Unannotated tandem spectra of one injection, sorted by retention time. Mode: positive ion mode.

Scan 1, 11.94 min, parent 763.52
119.52 : 70 | 216.92 : 51 | 226.95 : 100 | 270.99 : 43
287.68 : 57 | 289.20 : 62 | 294.94 : 43 | 295.94 : 55
329.23 : 49 | 345.21 : 44 | 352.93 : 43 | 398.76 : 49
493.22 : 43 | 587.83 : 59 | 606.79 : 44 | 608.40 : 58
619.34 : 45 | 624.86 : 60 | 625.85 : 49 | 631.88 : 42
696.75 : 50 | 707.78 : 43 | 710.75 : 66 | 727.34 : 55
741.48 : 42 | 761.58 : 56 | 763.44 : 47 | 763.53 : 50

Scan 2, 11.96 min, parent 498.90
101.52 : 12 | 133.21 : 7 | 158.97 : 30 | 168.14 : 13
226.95 : 100 | 227.95 : 9 | 228.97 : 12 | 242.93 : 9
265.98 : 6 | 276.91 : 6 | 294.94 : 16 | 295.95 : 8
296.97 : 8 | 320.88 : 6 | 322.87 : 7 | 355.09 : 8
359.87 : 8 | 362.93 : 27 | 364.93 : 9 | 368.89 : 9
411.10 : 7 | 430.91 : 7 | 433.22 : 7 | 457.12 : 8
496.31 : 8 | 496.40 : 9 | 496.83 : 12 | 497.32 : 10

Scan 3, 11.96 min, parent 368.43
184.89 : 15 | 186.20 : 15 | 187.14 : 3 | 211.43 : 13
227.71 : 17 | 240.92 : 8 | 270.89 : 13 | 300.89 : 8
301.18 : 7 | 331.37 : 9 | 337.88 : 4 | 366.08 : 9
368.26 : 12 | 368.43 : 100

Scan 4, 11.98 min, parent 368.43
160.85 : 10 | 171.47 : 8 | 173.08 : 8 | 173.12 : 12
174.07 : 6 | 216.92 : 10 | 231.05 : 4 | 256.89 : 8
274.23 : 6 | 277.47 : 7 | 300.09 : 11 | 301.20 : 9
301.26 : 8 | 301.29 : 5 | 302.87 : 3 | 302.89 : 8
304.11 : 6 | 305.38 : 3 | 322.88 : 11 | 366.26 : 6
366.37 : 7 | 368.43 : 100 | 368.71 : 2

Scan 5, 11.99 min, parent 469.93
129.99 : 47 | 172.11 : 26 | 184.00 : 37 | 197.98 : 28
206.07 : 27 | 209.23 : 8 | 226.95 : 44 | 255.93 : 11
260.13 : 28 | 265.97 : 100 | 280.90 : 18 | 295.13 : 21
380.88 : 22 | 383.19 : 22 | 400.80 : 19 | 444.89 : 23
450.03 : 16 | 466.84 : 18 | 467.79 : 11 | 468.29 : 48

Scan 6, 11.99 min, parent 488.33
142.16 : 35 | 205.35 : 34 | 216.06 : 33 | 216.93 : 52
222.93 : 30 | 225.91 : 31 | 226.95 : 100 | 230.94 : 35
237.90 : 37 | 256.94 : 36 | 280.92 : 30 | 281.91 : 37
284.92 : 33 | 309.91 : 33 | 343.81 : 38 | 351.84 : 36
352.91 : 39 | 352.95 : 60 | 373.72 : 48 | 376.89 : 69
398.87 : 52 | 412.31 : 31 | 439.82 : 39 | 466.20 : 33
485.37 : 42 | 488.33 : 70 | 488.36 : 70 | 488.42 : 35

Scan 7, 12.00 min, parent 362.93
124.02 : 14 | 152.97 : 16 | 158.96 : 84 | 166.86 : 9
181.81 : 11 | 226.84 : 9 | 226.95 : 100 | 227.16 : 6
227.32 : 9 | 227.77 : 4 | 227.98 : 6 | 229.27 : 5
229.86 : 4 | 236.87 : 16 | 268.31 : 14 | 300.89 : 13
336.41 : 3 | 361.15 : 15 | 361.18 : 11 | 361.36 : 14
363.24 : 11

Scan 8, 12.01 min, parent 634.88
131.08 : 17 | 158.96 : 75 | 159.97 : 20 | 199.10 : 20
226.95 : 67 | 242.53 : 19 | 265.96 : 17 | 294.94 : 26
362.93 : 100 | 418.99 : 20 | 430.91 : 47 | 431.91 : 19
484.82 : 21 | 498.89 : 40 | 499.37 : 19 | 502.84 : 23
520.82 : 17 | 542.91 : 24 | 566.89 : 20 | 576.90 : 22
598.89 : 22 | 619.36 : 18 | 631.40 : 22 | 632.39 : 19
633.11 : 21 | 633.14 : 21 | 634.50 : 18 | 634.62 : 24

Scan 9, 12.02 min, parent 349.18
103.42 : 18 | 130.62 : 24 | 147.00 : 21 | 158.97 : 17
167.20 : 18 | 197.98 : 20 | 198.96 : 23 | 209.46 : 26
237.28 : 3 | 263.15 : 16 | 265.96 : 18 | 269.10 : 15
281.94 : 22 | 284.09 : 10 | 326.71 : 16 | 347.20 : 13
349.18 : 100

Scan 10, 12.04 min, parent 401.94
129.99 : 42 | 131.99 : 36 | 132.99 : 45 | 158.96 : 16
184.89 : 22 | 197.97 : 35 | 216.93 : 32 | 265.97 : 100
266.27 : 10 | 266.96 : 39 | 268.47 : 19 | 278.05 : 37
283.27 : 27 | 284.12 : 17 | 284.26 : 31 | 306.15 : 31
399.21 : 30 | 399.25 : 48 | 399.31 : 22 | 400.20 : 31
400.32 : 21 | 400.34 : 9 | 402.13 : 21 | 402.17 : 26
402.29 : 47

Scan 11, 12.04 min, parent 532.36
184.91 : 29 | 189.07 : 45 | 207.52 : 41 | 226.95 : 100
227.06 : 38 | 230.93 : 29 | 255.10 : 41 | 262.09 : 27
262.87 : 46 | 266.86 : 32 | 270.98 : 46 | 291.81 : 34
302.23 : 30 | 332.15 : 30 | 357.14 : 44 | 362.84 : 33
366.13 : 38 | 398.12 : 35 | 436.87 : 32 | 437.91 : 41
449.79 : 31 | 466.22 : 31 | 474.16 : 35 | 489.28 : 38
529.38 : 29 | 530.36 : 31 | 530.47 : 29 | 532.35 : 40

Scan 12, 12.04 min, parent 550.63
129.99 : 15 | 155.07 : 16 | 189.92 : 18 | 190.92 : 23
243.94 : 13 | 265.96 : 16 | 298.34 : 18 | 362.93 : 16
381.16 : 20 | 390.85 : 20 | 441.30 : 19 | 449.30 : 16
453.28 : 15 | 455.12 : 16 | 481.26 : 16 | 481.30 : 15
485.09 : 15 | 497.22 : 20 | 513.29 : 15 | 541.41 : 15
543.71 : 27 | 547.84 : 22 | 548.35 : 26 | 548.61 : 19
550.34 : 16 | 550.49 : 17 | 550.63 : 100 | 550.68 : 25

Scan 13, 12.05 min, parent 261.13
101.90 : 15 | 142.68 : 9 | 197.73 : 10 | 200.43 : 5
202.02 : 11 | 204.18 : 3 | 206.52 : 13 | 210.24 : 13
221.03 : 10 | 237.19 : 14 | 239.66 : 14 | 245.13 : 10
259.12 : 11 | 261.13 : 100

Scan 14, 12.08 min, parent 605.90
158.97 : 26 | 185.06 : 23 | 197.98 : 24 | 226.95 : 19
254.98 : 29 | 265.96 : 29 | 269.08 : 26 | 292.95 : 18
333.95 : 34 | 334.96 : 20 | 362.92 : 20 | 371.15 : 36
401.94 : 36 | 422.81 : 31 | 430.91 : 17 | 433.35 : 24
439.14 : 33 | 466.85 : 24 | 468.19 : 17 | 469.17 : 20
477.94 : 23 | 510.83 : 20 | 539.85 : 22 | 563.84 : 18
566.28 : 22 | 603.41 : 100 | 603.47 : 25 | 605.52 : 26

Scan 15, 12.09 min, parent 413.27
152.14 : 5 | 158.96 : 46 | 162.94 : 35 | 172.11 : 41
209.03 : 48 | 216.93 : 49 | 230.58 : 24 | 276.63 : 27
279.91 : 36 | 280.92 : 38 | 297.28 : 19 | 300.89 : 78
322.87 : 88 | 334.66 : 56 | 345.10 : 28 | 371.14 : 31
372.18 : 43 | 373.15 : 14 | 389.87 : 11 | 411.18 : 40
411.30 : 38 | 413.22 : 23 | 413.28 : 100 | 413.32 : 85

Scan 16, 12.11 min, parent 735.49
96.75 : 33 | 111.57 : 40 | 158.97 : 41 | 226.95 : 91
265.96 : 30 | 330.90 : 36 | 345.92 : 37 | 348.91 : 58
381.88 : 29 | 436.77 : 30 | 436.83 : 29 | 437.86 : 28
443.88 : 30 | 446.27 : 27 | 455.86 : 48 | 581.84 : 31
600.86 : 30 | 604.84 : 28 | 633.28 : 31 | 658.85 : 39
660.18 : 28 | 664.85 : 33 | 672.44 : 28 | 693.96 : 28
733.55 : 55 | 733.63 : 30 | 735.48 : 100 | 735.54 : 28

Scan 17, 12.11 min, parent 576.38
133.09 : 58 | 157.96 : 49 | 221.15 : 92 | 240.91 : 48
241.98 : 58 | 280.91 : 59 | 352.90 : 56 | 365.88 : 70
370.87 : 44 | 371.16 : 84 | 372.18 : 44 | 420.90 : 47
426.18 : 44 | 427.85 : 51 | 438.18 : 42 | 439.15 : 100
480.82 : 44 | 506.84 : 53 | 507.12 : 95 | 507.16 : 54
536.82 : 46 | 552.69 : 66 | 562.80 : 51 | 573.39 : 65
573.45 : 56 | 574.39 : 51 | 574.46 : 77 | 576.38 : 66

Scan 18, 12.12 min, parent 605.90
129.98 : 61 | 158.97 : 62 | 179.28 : 52 | 194.65 : 51
206.66 : 57 | 226.96 : 75 | 242.93 : 56 | 265.96 : 100
266.01 : 53 | 285.00 : 49 | 286.53 : 91 | 294.34 : 58
333.95 : 49 | 336.93 : 56 | 401.94 : 53 | 405.86 : 52
421.19 : 56 | 432.98 : 55 | 469.93 : 53 | 469.97 : 51
498.79 : 53 | 510.76 : 56 | 537.30 : 48 | 543.86 : 61
560.75 : 60 | 571.37 : 60 | 603.41 : 91 | 605.88 : 62

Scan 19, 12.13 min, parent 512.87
140.82 : 37 | 158.96 : 37 | 175.03 : 37 | 198.98 : 41
226.95 : 100 | 242.92 : 43 | 243.93 : 42 | 256.26 : 42
280.87 : 43 | 311.14 : 40 | 311.93 : 60 | 343.13 : 34
354.82 : 57 | 362.92 : 40 | 379.92 : 39 | 403.22 : 48
420.05 : 40 | 429.34 : 52 | 447.91 : 53 | 468.15 : 34
471.78 : 53 | 491.82 : 39 | 510.33 : 64 | 510.42 : 50
510.86 : 41 | 511.27 : 49 | 511.31 : 42 | 512.90 : 36

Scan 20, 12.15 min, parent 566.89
145.50 : 20 | 158.96 : 41 | 159.97 : 17 | 226.95 : 89
227.96 : 17 | 242.89 : 15 | 246.32 : 18 | 256.95 : 18
270.98 : 13 | 294.94 : 39 | 298.92 : 17 | 322.87 : 15
362.93 : 55 | 363.93 : 19 | 386.16 : 14 | 430.91 : 100
431.17 : 16 | 439.01 : 13 | 458.84 : 26 | 480.40 : 15
504.34 : 20 | 533.36 : 15 | 533.40 : 19 | 565.18 : 17
565.29 : 14 | 565.36 : 14 | 566.56 : 14 | 566.64 : 19

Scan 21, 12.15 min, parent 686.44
148.93 : 34 | 226.95 : 41 | 230.94 : 33 | 240.92 : 33
262.90 : 34 | 286.00 : 34 | 349.92 : 34 | 402.75 : 31
428.21 : 36 | 448.90 : 34 | 462.86 : 34 | 481.94 : 31
487.98 : 38 | 509.92 : 37 | 519.19 : 35 | 522.16 : 33
527.81 : 34 | 545.35 : 37 | 575.80 : 35 | 583.90 : 35
596.81 : 34 | 619.55 : 39 | 620.56 : 43 | 684.18 : 55
684.52 : 34 | 686.37 : 32 | 686.44 : 100 | 686.59 : 39

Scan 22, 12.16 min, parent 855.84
158.96 : 46 | 226.95 : 46 | 312.03 : 28 | 314.54 : 42
322.97 : 25 | 365.12 : 39 | 383.20 : 28 | 418.74 : 31
473.83 : 29 | 494.01 : 28 | 498.91 : 25 | 556.84 : 34
573.17 : 37 | 579.77 : 27 | 610.74 : 25 | 634.87 : 25
651.89 : 25 | 669.45 : 31 | 761.80 : 30 | 778.73 : 28
787.71 : 30 | 795.70 : 27 | 823.00 : 30 | 853.16 : 37
853.56 : 33 | 853.65 : 52 | 854.17 : 39 | 856.20 : 100

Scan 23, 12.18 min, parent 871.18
129.99 : 38 | 158.96 : 81 | 226.95 : 53 | 270.97 : 54
320.86 : 41 | 341.02 : 38 | 363.92 : 39 | 377.19 : 46
420.85 : 40 | 430.92 : 49 | 541.10 : 48 | 565.75 : 39
573.81 : 42 | 580.78 : 41 | 630.26 : 43 | 633.30 : 51
637.73 : 38 | 641.74 : 42 | 679.29 : 52 | 681.77 : 38
753.91 : 45 | 768.73 : 39 | 792.25 : 76 | 806.67 : 43
809.62 : 49 | 823.59 : 59 | 868.59 : 39 | 871.18 : 100

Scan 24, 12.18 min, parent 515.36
106.95 : 33 | 107.97 : 28 | 122.10 : 25 | 134.99 : 21
175.95 : 32 | 226.95 : 28 | 227.08 : 22 | 227.95 : 22
242.93 : 22 | 243.94 : 25 | 262.88 : 28 | 270.98 : 23
284.89 : 29 | 311.95 : 32 | 318.80 : 28 | 348.88 : 22
379.92 : 24 | 441.77 : 22 | 447.15 : 22 | 447.90 : 25
512.29 : 26 | 512.81 : 22 | 513.26 : 25 | 513.41 : 35
515.36 : 100 | 515.39 : 24 | 515.51 : 23 | 515.75 : 22

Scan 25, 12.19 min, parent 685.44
148.96 : 5 | 149.73 : 5 | 225.04 : 5 | 226.95 : 15
227.96 : 6 | 259.91 : 5 | 260.68 : 6 | 311.95 : 6
343.13 : 6 | 373.92 : 5 | 388.90 : 6 | 392.88 : 5
418.98 : 6 | 422.48 : 5 | 430.10 : 5 | 455.12 : 5
522.77 : 5 | 522.83 : 6 | 549.45 : 7 | 573.87 : 5
574.93 : 5 | 599.36 : 6 | 603.85 : 6 | 617.36 : 5
619.53 : 5 | 627.59 : 5 | 685.17 : 6 | 685.44 : 100

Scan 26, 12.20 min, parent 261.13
97.21 : 2 | 105.99 : 10 | 160.94 : 11 | 179.27 : 11
180.00 : 6 | 204.09 : 15 | 207.09 : 10 | 230.50 : 7
236.09 : 8 | 259.10 : 15 | 260.92 : 15 | 261.13 : 100

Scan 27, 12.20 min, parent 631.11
107.97 : 16 | 158.96 : 14 | 186.63 : 14 | 189.83 : 12
197.98 : 16 | 207.22 : 14 | 214.16 : 14 | 226.95 : 100
248.60 : 12 | 294.19 : 14 | 296.58 : 12 | 329.24 : 13
357.16 : 15 | 362.93 : 24 | 427.26 : 18 | 430.92 : 52
494.11 : 12 | 498.91 : 14 | 566.90 : 12 | 566.97 : 14
583.89 : 14 | 591.38 : 14 | 597.39 : 13 | 629.11 : 16
631.11 : 25 | 631.16 : 17 | 631.43 : 16 | 631.51 : 14

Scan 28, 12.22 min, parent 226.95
137.63 : 47 | 158.96 : 92 | 167.06 : 53 | 177.01 : 44
185.59 : 17 | 186.11 : 36 | 209.11 : 27 | 210.12 : 33
211.11 : 28 | 212.13 : 67 | 225.14 : 100 | 227.09 : 41
227.16 : 44 | 227.18 : 25

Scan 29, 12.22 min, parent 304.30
103.09 : 1 | 140.79 : 6 | 151.85 : 5 | 152.15 : 8
166.74 : 7 | 211.84 : 4 | 212.24 : 14 | 212.27 : 2
212.60 : 4 | 212.83 : 4 | 213.25 : 10 | 214.80 : 7
215.09 : 9 | 222.40 : 5 | 234.28 : 6 | 256.23 : 11
290.16 : 8 | 301.50 : 3 | 302.24 : 8 | 304.19 : 9
304.26 : 5 | 304.30 : 100

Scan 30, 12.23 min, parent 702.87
147.08 : 35 | 197.97 : 33 | 226.95 : 100 | 294.95 : 34
316.21 : 33 | 345.90 : 29 | 362.93 : 55 | 368.85 : 33
384.95 : 27 | 414.87 : 27 | 430.91 : 77 | 430.97 : 29
431.91 : 27 | 492.79 : 27 | 495.28 : 60 | 496.12 : 34
498.90 : 68 | 503.89 : 31 | 563.80 : 27 | 583.39 : 28
593.76 : 36 | 595.61 : 28 | 610.77 : 45 | 618.75 : 29
630.17 : 31 | 636.30 : 31 | 699.48 : 30 | 700.49 : 52

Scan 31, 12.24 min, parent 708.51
226.95 : 47 | 322.86 : 26 | 371.16 : 27 | 383.14 : 43
439.21 : 35 | 440.23 : 27 | 454.15 : 26 | 473.81 : 32
495.26 : 82 | 498.89 : 26 | 507.86 : 27 | 507.90 : 30
551.33 : 100 | 552.33 : 46 | 574.41 : 32 | 587.79 : 29
607.39 : 30 | 636.39 : 29 | 638.27 : 35 | 663.46 : 95
663.82 : 30 | 664.47 : 61 | 705.14 : 57 | 705.49 : 37
706.13 : 82 | 708.13 : 29 | 708.45 : 61 | 708.50 : 95

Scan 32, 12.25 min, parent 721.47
175.15 : 7 | 216.92 : 7 | 226.95 : 11 | 242.93 : 12
243.49 : 7 | 263.88 : 7 | 284.26 : 7 | 294.95 : 6
340.87 : 7 | 420.86 : 7 | 430.92 : 11 | 447.91 : 8
463.95 : 6 | 488.85 : 6 | 520.30 : 6 | 520.82 : 6
529.26 : 6 | 548.35 : 6 | 551.33 : 6 | 663.45 : 9
676.96 : 7 | 684.44 : 6 | 685.43 : 100 | 685.81 : 6
686.44 : 8 | 693.98 : 6 | 719.19 : 9 | 721.48 : 14

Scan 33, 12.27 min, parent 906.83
226.95 : 100 | 228.96 : 41 | 231.02 : 48 | 264.94 : 39
265.98 : 35 | 294.94 : 44 | 333.94 : 41 | 362.93 : 38
430.89 : 34 | 498.89 : 59 | 520.79 : 35 | 548.60 : 45
566.89 : 35 | 576.37 : 33 | 581.28 : 39 | 596.83 : 34
603.91 : 36 | 661.51 : 38 | 662.20 : 45 | 734.44 : 53
770.86 : 63 | 811.75 : 41 | 819.71 : 35 | 830.17 : 37
838.26 : 37 | 855.28 : 42 | 873.86 : 35 | 904.52 : 35

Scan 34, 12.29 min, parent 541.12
135.02 : 23 | 172.12 : 24 | 191.41 : 25 | 200.95 : 20
203.11 : 21 | 226.95 : 22 | 255.93 : 23 | 265.96 : 37
267.97 : 29 | 268.95 : 22 | 269.14 : 26 | 270.97 : 20
275.11 : 23 | 300.90 : 27 | 318.95 : 22 | 333.95 : 27
336.82 : 23 | 347.92 : 24 | 363.82 : 27 | 402.95 : 38
407.14 : 24 | 475.13 : 20 | 479.14 : 29 | 539.37 : 30
539.55 : 20 | 540.84 : 23 | 541.12 : 100 | 541.34 : 26

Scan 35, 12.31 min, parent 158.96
129.07 : 79 | 145.08 : 66 | 145.17 : 68 | 145.78 : 41
159.01 : 100

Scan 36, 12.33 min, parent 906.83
158.96 : 55 | 217.33 : 40 | 226.95 : 100 | 227.97 : 38
245.10 : 29 | 318.18 : 29 | 385.82 : 27 | 483.81 : 27
498.90 : 31 | 562.76 : 28 | 606.75 : 36 | 621.76 : 32
634.86 : 31 | 639.25 : 31 | 698.78 : 31 | 702.87 : 29
743.72 : 41 | 747.48 : 31 | 755.95 : 32 | 770.17 : 32
816.77 : 35 | 823.75 : 27 | 830.26 : 29 | 835.86 : 40
836.21 : 30 | 854.34 : 33 | 904.56 : 31 | 906.68 : 32

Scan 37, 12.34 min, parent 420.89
159.97 : 42 | 172.11 : 41 | 182.90 : 29 | 194.39 : 31
216.93 : 56 | 216.98 : 22 | 217.65 : 15 | 217.91 : 23
218.93 : 48 | 222.90 : 30 | 226.56 : 35 | 226.95 : 100
240.92 : 75 | 265.97 : 53 | 284.92 : 41 | 308.92 : 41
348.91 : 35 | 353.14 : 46 | 360.86 : 29 | 377.23 : 35
377.87 : 31 | 418.33 : 40 | 419.14 : 28 | 419.28 : 53
419.34 : 41 | 421.20 : 37 | 421.24 : 69

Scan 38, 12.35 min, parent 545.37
124.12 : 28 | 129.99 : 35 | 135.00 : 30 | 215.09 : 30
216.92 : 22 | 252.98 : 31 | 270.97 : 36 | 271.96 : 26
282.95 : 27 | 299.91 : 27 | 301.88 : 22 | 305.21 : 21
306.78 : 28 | 315.16 : 42 | 343.13 : 36 | 362.85 : 28
381.15 : 24 | 412.83 : 22 | 430.81 : 25 | 434.88 : 20
436.67 : 21 | 479.83 : 20 | 542.15 : 35 | 542.34 : 23
543.13 : 19 | 545.10 : 25 | 545.37 : 100 | 545.46 : 21

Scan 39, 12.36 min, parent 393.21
132.05 : 40 | 134.10 : 44 | 158.96 : 56 | 218.11 : 36
226.96 : 44 | 227.04 : 19 | 256.88 : 39 | 305.76 : 24
307.73 : 36 | 311.12 : 18 | 312.63 : 46 | 325.89 : 37
327.23 : 48 | 390.21 : 38 | 391.19 : 30 | 391.29 : 52
393.22 : 100 | 393.57 : 5

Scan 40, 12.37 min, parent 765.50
165.02 : 37 | 216.92 : 33 | 226.95 : 100 | 269.94 : 39
284.19 : 43 | 321.89 : 42 | 344.81 : 37 | 352.89 : 38
362.92 : 33 | 385.20 : 35 | 420.88 : 36 | 422.88 : 37
430.92 : 39 | 430.98 : 34 | 474.83 : 55 | 496.83 : 46
496.93 : 49 | 553.35 : 40 | 557.84 : 36 | 566.89 : 41
571.33 : 35 | 684.30 : 35 | 687.73 : 33 | 694.45 : 34
763.46 : 37 | 763.51 : 43 | 765.15 : 35 | 765.50 : 48

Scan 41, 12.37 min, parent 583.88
107.96 : 54 | 158.97 : 51 | 163.00 : 51 | 174.95 : 67
216.94 : 50 | 226.95 : 63 | 227.96 : 44 | 240.92 : 64
242.93 : 63 | 243.93 : 64 | 279.32 : 60 | 311.93 : 46
332.91 : 49 | 348.89 : 53 | 362.91 : 48 | 379.11 : 45
379.90 : 65 | 394.21 : 56 | 398.88 : 74 | 398.90 : 44
466.87 : 100 | 505.32 : 58 | 512.87 : 64 | 516.15 : 44
517.35 : 44 | 534.84 : 61 | 581.37 : 46 | 584.02 : 49

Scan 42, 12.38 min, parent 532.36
148.29 : 52 | 149.05 : 33 | 158.96 : 43 | 190.87 : 48
226.96 : 79 | 259.91 : 37 | 277.62 : 46 | 300.30 : 33
311.93 : 39 | 329.86 : 34 | 330.25 : 38 | 362.93 : 40
381.81 : 39 | 397.21 : 45 | 401.30 : 46 | 453.78 : 37
466.21 : 41 | 467.29 : 40 | 487.83 : 33 | 496.81 : 53
497.82 : 47 | 506.11 : 40 | 529.32 : 38 | 529.38 : 49
529.42 : 37 | 529.81 : 37 | 530.37 : 44 | 532.36 : 100

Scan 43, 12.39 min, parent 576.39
121.08 : 47 | 129.61 : 41 | 158.97 : 36 | 197.98 : 46
238.95 : 31 | 265.96 : 37 | 308.91 : 42 | 357.15 : 30
376.90 : 33 | 380.86 : 41 | 389.18 : 41 | 396.79 : 42
402.85 : 36 | 431.86 : 41 | 444.25 : 36 | 447.93 : 50
465.24 : 33 | 483.86 : 42 | 506.34 : 39 | 507.15 : 36
567.82 : 37 | 572.99 : 35 | 573.39 : 100 | 573.43 : 100
574.43 : 36 | 574.44 : 57 | 576.39 : 42 | 576.41 : 59

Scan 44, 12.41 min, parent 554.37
98.71 : 49 | 158.98 : 53 | 159.44 : 56 | 197.98 : 71
226.96 : 49 | 240.92 : 41 | 270.30 : 45 | 284.91 : 40
294.94 : 54 | 308.90 : 46 | 324.88 : 52 | 327.14 : 38
352.91 : 59 | 354.91 : 41 | 363.93 : 54 | 375.26 : 53
417.92 : 44 | 420.88 : 89 | 420.93 : 40 | 461.79 : 42
489.81 : 46 | 510.84 : 43 | 550.65 : 47 | 551.36 : 73
551.63 : 75 | 552.33 : 53 | 552.63 : 100 | 554.39 : 54

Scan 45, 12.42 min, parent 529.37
114.02 : 44 | 114.03 : 39 | 122.93 : 40 | 129.99 : 69
132.99 : 60 | 134.79 : 44 | 213.93 : 48 | 226.95 : 46
256.96 : 55 | 259.92 : 45 | 265.97 : 50 | 286.26 : 56
391.90 : 42 | 393.24 : 52 | 393.90 : 39 | 398.24 : 50
437.86 : 56 | 463.88 : 51 | 473.36 : 43 | 490.87 : 44
498.30 : 54 | 507.23 : 40 | 526.33 : 45 | 527.39 : 43
527.43 : 45 | 527.84 : 93 | 529.12 : 42 | 529.37 : 100

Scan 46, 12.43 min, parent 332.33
118.74 : 4 | 129.99 : 68 | 158.97 : 50 | 197.97 : 22
212.24 : 35 | 240.27 : 40 | 241.65 : 28 | 265.97 : 57
269.28 : 34 | 329.25 : 22 | 330.33 : 24 | 332.33 : 100

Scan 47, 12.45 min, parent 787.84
122.10 : 100 | 123.10 : 49 | 226.96 : 69 | 278.62 : 42
312.08 : 46 | 312.87 : 47 | 361.60 : 50 | 363.05 : 39
371.88 : 37 | 382.85 : 39 | 446.89 : 47 | 465.93 : 40
490.83 : 39 | 517.39 : 45 | 545.37 : 50 | 558.80 : 44
566.91 : 42 | 570.37 : 46 | 581.80 : 37 | 582.87 : 60
583.88 : 54 | 624.66 : 38 | 632.00 : 42 | 633.78 : 66
700.29 : 38 | 719.72 : 42 | 731.73 : 43 | 742.04 : 37

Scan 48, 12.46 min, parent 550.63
216.92 : 29 | 226.96 : 29 | 227.07 : 24 | 298.34 : 32
300.89 : 26 | 303.86 : 32 | 305.16 : 25 | 357.16 : 31
381.15 : 38 | 402.79 : 30 | 417.92 : 26 | 422.83 : 29
434.86 : 25 | 435.86 : 25 | 441.19 : 28 | 443.85 : 36
447.94 : 30 | 458.86 : 34 | 487.17 : 31 | 510.87 : 31
511.83 : 28 | 547.35 : 28 | 547.46 : 36 | 547.83 : 36
548.34 : 36 | 550.42 : 29 | 550.63 : 100 | 550.82 : 29

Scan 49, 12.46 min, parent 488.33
107.97 : 35 | 158.96 : 39 | 179.12 : 39 | 191.23 : 39
218.92 : 43 | 222.92 : 34 | 226.95 : 50 | 237.53 : 33
240.92 : 28 | 275.16 : 29 | 280.93 : 40 | 283.95 : 45
294.94 : 43 | 308.90 : 29 | 320.98 : 37 | 352.89 : 44
353.27 : 40 | 372.13 : 28 | 398.86 : 46 | 444.89 : 34
454.77 : 45 | 469.80 : 39 | 485.25 : 38 | 485.34 : 44
485.39 : 51 | 485.43 : 37 | 486.30 : 30 | 488.33 : 100

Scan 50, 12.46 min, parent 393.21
113.78 : 28 | 134.10 : 33 | 151.78 : 5 | 226.96 : 28
270.00 : 35 | 280.93 : 25 | 294.13 : 24 | 323.26 : 23
325.06 : 39 | 325.13 : 18 | 328.37 : 28 | 349.87 : 24
354.68 : 38 | 375.27 : 23 | 390.40 : 29 | 391.20 : 30
391.28 : 40 | 393.21 : 63 | 393.23 : 100 | 393.35 : 27
393.60 : 19

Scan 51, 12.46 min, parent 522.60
97.05 : 44 | 120.87 : 39 | 136.08 : 30 | 151.97 : 38
152.86 : 37 | 159.06 : 45 | 160.97 : 43 | 226.95 : 50
226.96 : 41 | 232.64 : 56 | 265.96 : 45 | 270.32 : 39
304.13 : 32 | 304.96 : 30 | 313.24 : 52 | 317.89 : 28
320.85 : 30 | 321.86 : 30 | 322.21 : 38 | 324.87 : 56
330.85 : 27 | 345.83 : 32 | 368.14 : 31 | 480.30 : 34
519.20 : 36 | 519.34 : 36 | 522.37 : 36 | 522.60 : 100

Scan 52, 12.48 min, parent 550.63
96.76 : 12 | 121.26 : 23 | 135.00 : 10 | 156.09 : 13
171.11 : 23 | 189.12 : 17 | 226.95 : 31 | 230.93 : 25
280.92 : 11 | 282.97 : 17 | 298.93 : 24 | 366.27 : 29
366.89 : 24 | 413.96 : 14 | 434.90 : 16 | 444.88 : 18
488.38 : 22 | 514.83 : 30 | 537.47 : 17 | 542.69 : 18
546.75 : 21 | 548.98 : 16 | 550.34 : 30 | 550.63 : 100
550.85 : 21 | 550.90 : 28

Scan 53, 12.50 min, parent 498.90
137.56 : 10 | 150.66 : 10 | 158.96 : 26 | 184.88 : 9
218.93 : 13 | 226.95 : 100 | 227.96 : 11 | 228.01 : 17
294.89 : 9 | 294.94 : 21 | 301.22 : 11 | 301.89 : 12
322.86 : 7 | 329.89 : 10 | 337.12 : 7 | 362.93 : 32
367.19 : 9 | 390.84 : 7 | 430.91 : 9 | 430.92 : 8
430.94 : 13 | 431.98 : 11 | 455.35 : 8 | 467.79 : 11
495.59 : 7 | 496.33 : 26 | 497.33 : 27 | 499.28 : 9

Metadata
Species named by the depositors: Montastraea annularis
MS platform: maXis
Method: maXis
Title: M annularis microbial community isolates
Tags: proteomics
